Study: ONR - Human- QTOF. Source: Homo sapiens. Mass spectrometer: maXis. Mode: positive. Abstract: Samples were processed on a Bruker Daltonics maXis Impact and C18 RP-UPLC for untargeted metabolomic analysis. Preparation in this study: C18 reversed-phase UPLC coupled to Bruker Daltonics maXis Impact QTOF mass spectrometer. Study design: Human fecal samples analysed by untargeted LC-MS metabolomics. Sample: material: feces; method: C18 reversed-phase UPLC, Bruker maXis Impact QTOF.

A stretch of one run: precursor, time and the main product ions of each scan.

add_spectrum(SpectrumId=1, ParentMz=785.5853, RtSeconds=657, data=[(255.236, 1), (785.586, 100)])

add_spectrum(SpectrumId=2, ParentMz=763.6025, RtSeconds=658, data=[(199.172, 6), (227.203, 100), (228.207, 15), (255.235, 100), (256.239, 18), (283.266, 6)])

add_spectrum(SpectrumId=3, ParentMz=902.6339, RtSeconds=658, data=[(899.654, 65), (900.657, 40), (902.634, 100)])

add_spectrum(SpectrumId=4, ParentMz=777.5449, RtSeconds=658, data=[(199.172, 8), (227.203, 96), (228.207, 10), (255.235, 100), (256.238, 11), (283.267, 9), (777.544, 19)])

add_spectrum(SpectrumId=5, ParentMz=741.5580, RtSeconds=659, data=[(741.558, 100)])

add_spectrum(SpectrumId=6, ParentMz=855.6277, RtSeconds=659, data=[(101.061, 2), (199.171, 1), (227.204, 1), (255.237, 1), (309.283, 1), (310.288, 1), (311.295, 1), (785.584, 2), (855.627, 100)])

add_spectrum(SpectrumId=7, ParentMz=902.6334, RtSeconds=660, data=[(175.136, 1), (899.657, 20), (900.656, 12), (902.634, 100)])

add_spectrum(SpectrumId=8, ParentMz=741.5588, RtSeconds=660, data=[(741.559, 100), (741.924, 1), (742.018, 1)])

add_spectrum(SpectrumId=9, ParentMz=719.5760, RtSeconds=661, data=[(199.172, 6), (227.204, 100), (228.206, 15), (255.235, 100), (256.239, 18), (283.267, 6)])

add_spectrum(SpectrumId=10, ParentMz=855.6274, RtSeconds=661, data=[(101.061, 2), (159.103, 1), (199.171, 1), (853.589, 1), (855.628, 100)])

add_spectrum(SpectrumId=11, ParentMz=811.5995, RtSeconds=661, data=[(131.108, 1), (171.140, 1), (189.149, 1), (199.171, 1), (227.203, 1), (255.235, 1), (311.299, 1), (741.556, 1), (808.665, 1), (811.601, 100)])

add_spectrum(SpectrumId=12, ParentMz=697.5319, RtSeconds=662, data=[(697.531, 100)])

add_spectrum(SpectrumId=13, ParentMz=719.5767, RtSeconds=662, data=[(199.171, 7), (227.204, 94), (228.207, 15), (255.235, 100), (256.239, 19), (283.267, 8)])

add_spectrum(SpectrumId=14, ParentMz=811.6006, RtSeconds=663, data=[(73.066, 1), (131.108, 2), (227.204, 1), (255.234, 1), (808.065, 1), (808.571, 1), (811.601, 100)])

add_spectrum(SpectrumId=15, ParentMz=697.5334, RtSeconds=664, data=[(697.534, 100)])

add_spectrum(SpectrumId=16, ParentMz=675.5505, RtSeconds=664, data=[(199.172, 6), (227.204, 100), (228.207, 16), (255.236, 99), (256.239, 17), (283.267, 6)])

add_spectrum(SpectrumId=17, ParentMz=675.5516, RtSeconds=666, data=[(171.140, 4), (199.172, 7), (227.204, 93), (228.207, 17), (255.236, 100), (256.240, 19), (283.268, 8), (311.299, 4)])

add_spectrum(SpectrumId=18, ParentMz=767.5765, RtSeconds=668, data=[(764.514, 1), (765.554, 1), (767.576, 100)])

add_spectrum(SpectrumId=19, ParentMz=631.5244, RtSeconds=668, data=[(199.171, 9), (227.204, 91), (228.207, 18), (255.236, 100), (256.239, 19), (283.268, 9), (629.431, 5)])

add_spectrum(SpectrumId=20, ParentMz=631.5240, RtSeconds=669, data=[(199.171, 8), (227.204, 91), (228.207, 15), (255.236, 100), (256.239, 18), (283.266, 8), (311.297, 3), (629.433, 10), (629.934, 7)])

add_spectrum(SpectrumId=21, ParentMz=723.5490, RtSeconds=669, data=[(173.154, 1), (255.233, 1), (311.291, 1), (720.508, 1), (720.550, 1), (721.527, 2), (723.549, 100)])

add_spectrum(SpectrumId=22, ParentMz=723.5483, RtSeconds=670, data=[(395.390, 1), (720.495, 1), (720.549, 1), (721.512, 1), (721.987, 1), (723.549, 100)])

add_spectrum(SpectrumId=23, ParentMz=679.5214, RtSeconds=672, data=[(676.471, 3), (676.803, 1), (677.132, 1), (677.494, 1), (679.521, 100)])

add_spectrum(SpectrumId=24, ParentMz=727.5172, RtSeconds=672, data=[(227.205, 1), (255.215, 1), (525.387, 1), (723.546, 2), (724.548, 19), (725.494, 1), (725.561, 10), (725.836, 1), (725.991, 1), (727.516, 100)])

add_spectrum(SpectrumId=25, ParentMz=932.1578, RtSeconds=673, data=[(117.092, 1), (175.135, 1), (186.126, 1), (928.610, 1), (929.617, 1), (930.649, 1), (932.158, 100)])

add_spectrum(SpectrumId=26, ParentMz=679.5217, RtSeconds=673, data=[(117.055, 1), (311.299, 1), (676.478, 3), (676.806, 1), (677.137, 1), (677.479, 2), (679.522, 100)])

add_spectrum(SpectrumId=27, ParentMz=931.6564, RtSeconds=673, data=[(175.135, 1), (233.182, 1), (929.641, 1), (929.699, 1), (931.656, 100)])

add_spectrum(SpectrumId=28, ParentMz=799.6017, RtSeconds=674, data=[(157.125, 3), (756.532, 2), (757.037, 2), (757.539, 1), (795.550, 1), (795.604, 3), (796.611, 8), (797.528, 2), (797.617, 5), (799.603, 100)])

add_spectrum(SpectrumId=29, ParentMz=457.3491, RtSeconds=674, data=[(109.103, 4), (289.159, 28), (455.430, 7), (457.348, 100)])

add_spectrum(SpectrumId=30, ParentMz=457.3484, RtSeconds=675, data=[(289.158, 11), (290.161, 5), (457.347, 100)])

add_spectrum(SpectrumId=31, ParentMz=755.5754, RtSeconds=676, data=[(108.088, 1), (231.202, 1), (283.267, 1), (752.012, 1), (752.497, 2), (752.588, 3), (753.523, 1), (753.603, 3), (754.023, 1), (755.574, 100)])

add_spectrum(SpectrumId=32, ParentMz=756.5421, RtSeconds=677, data=[(231.199, 1), (283.269, 1), (752.595, 1), (753.521, 1), (753.600, 2), (754.009, 1), (754.517, 1), (754.612, 1), (755.019, 1), (756.541, 100)])

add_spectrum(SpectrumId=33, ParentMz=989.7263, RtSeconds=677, data=[(228.200, 1), (283.267, 1), (284.268, 1), (986.166, 1), (986.602, 2), (989.727, 100)])

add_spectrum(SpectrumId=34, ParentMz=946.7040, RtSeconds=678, data=[(945.701, 100), (946.703, 50)])

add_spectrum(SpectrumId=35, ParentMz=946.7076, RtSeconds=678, data=[(945.703, 100), (946.708, 51)])

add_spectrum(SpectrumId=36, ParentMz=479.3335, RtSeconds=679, data=[(98.986, 100), (116.999, 3), (124.941, 5), (311.141, 7), (479.334, 38)])

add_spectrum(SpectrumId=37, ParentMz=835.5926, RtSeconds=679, data=[(117.093, 1), (773.612, 3), (832.595, 1), (833.572, 2), (833.624, 4), (835.591, 100)])

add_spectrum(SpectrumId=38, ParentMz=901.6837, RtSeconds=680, data=[(227.209, 1), (255.239, 1), (901.685, 100)])

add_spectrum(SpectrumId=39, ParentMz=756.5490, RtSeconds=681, data=[(165.095, 2), (754.579, 2), (756.549, 100)])

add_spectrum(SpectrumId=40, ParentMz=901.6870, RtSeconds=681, data=[(901.687, 100)])

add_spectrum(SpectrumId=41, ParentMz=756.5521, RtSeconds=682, data=[(755.525, 5), (756.033, 5), (756.551, 100), (757.052, 86)])

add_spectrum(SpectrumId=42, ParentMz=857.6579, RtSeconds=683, data=[(857.658, 100)])

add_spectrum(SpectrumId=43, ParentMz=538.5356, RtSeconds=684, data=[(252.276, 11), (264.277, 100), (265.280, 22), (282.288, 18), (283.291, 3), (520.522, 3)])

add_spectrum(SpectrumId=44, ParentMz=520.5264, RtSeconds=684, data=[(252.276, 11), (264.276, 100), (265.280, 18), (282.288, 14)])

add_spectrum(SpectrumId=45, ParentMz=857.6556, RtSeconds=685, data=[(857.655, 100)])

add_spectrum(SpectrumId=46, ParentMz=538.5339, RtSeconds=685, data=[(252.275, 11), (264.276, 100), (265.279, 21), (282.287, 16), (283.290, 3)])

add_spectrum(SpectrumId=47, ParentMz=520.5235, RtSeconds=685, data=[(252.275, 11), (264.275, 100), (265.279, 21), (282.287, 16), (283.291, 4)])

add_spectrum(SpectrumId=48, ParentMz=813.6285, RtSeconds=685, data=[(813.628, 100)])

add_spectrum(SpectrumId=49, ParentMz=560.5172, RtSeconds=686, data=[(124.089, 7), (264.271, 2), (560.516, 100)])

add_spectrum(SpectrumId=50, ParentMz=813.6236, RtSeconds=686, data=[(813.624, 100)])

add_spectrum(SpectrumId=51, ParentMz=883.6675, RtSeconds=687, data=[(227.207, 1), (228.209, 1), (310.286, 1), (813.627, 1), (880.633, 2), (881.128, 4), (881.631, 2), (882.125, 1), (883.667, 100)])

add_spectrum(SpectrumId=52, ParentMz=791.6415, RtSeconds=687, data=[(227.205, 94), (228.208, 12), (255.237, 67), (256.240, 11), (283.269, 100), (284.273, 19), (285.275, 3)])

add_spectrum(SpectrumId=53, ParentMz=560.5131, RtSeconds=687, data=[(124.090, 12), (125.089, 3), (128.107, 2), (264.277, 7), (560.513, 100)])

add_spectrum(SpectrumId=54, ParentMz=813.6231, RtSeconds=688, data=[(813.623, 100)])

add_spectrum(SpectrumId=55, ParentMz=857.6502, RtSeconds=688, data=[(227.204, 1), (857.650, 100)])

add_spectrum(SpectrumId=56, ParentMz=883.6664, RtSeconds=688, data=[(227.205, 1), (309.284, 1), (813.621, 1), (880.625, 6), (881.128, 7), (881.631, 4), (882.132, 1), (883.666, 100)])

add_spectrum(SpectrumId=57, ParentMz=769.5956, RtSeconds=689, data=[(769.595, 100)])

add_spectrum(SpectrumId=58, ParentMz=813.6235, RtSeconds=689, data=[(813.624, 100)])

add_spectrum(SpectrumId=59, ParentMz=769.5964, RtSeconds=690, data=[(769.596, 100)])

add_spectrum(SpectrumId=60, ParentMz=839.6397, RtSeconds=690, data=[(227.206, 1), (836.095, 2), (836.595, 1), (839.640, 100)])
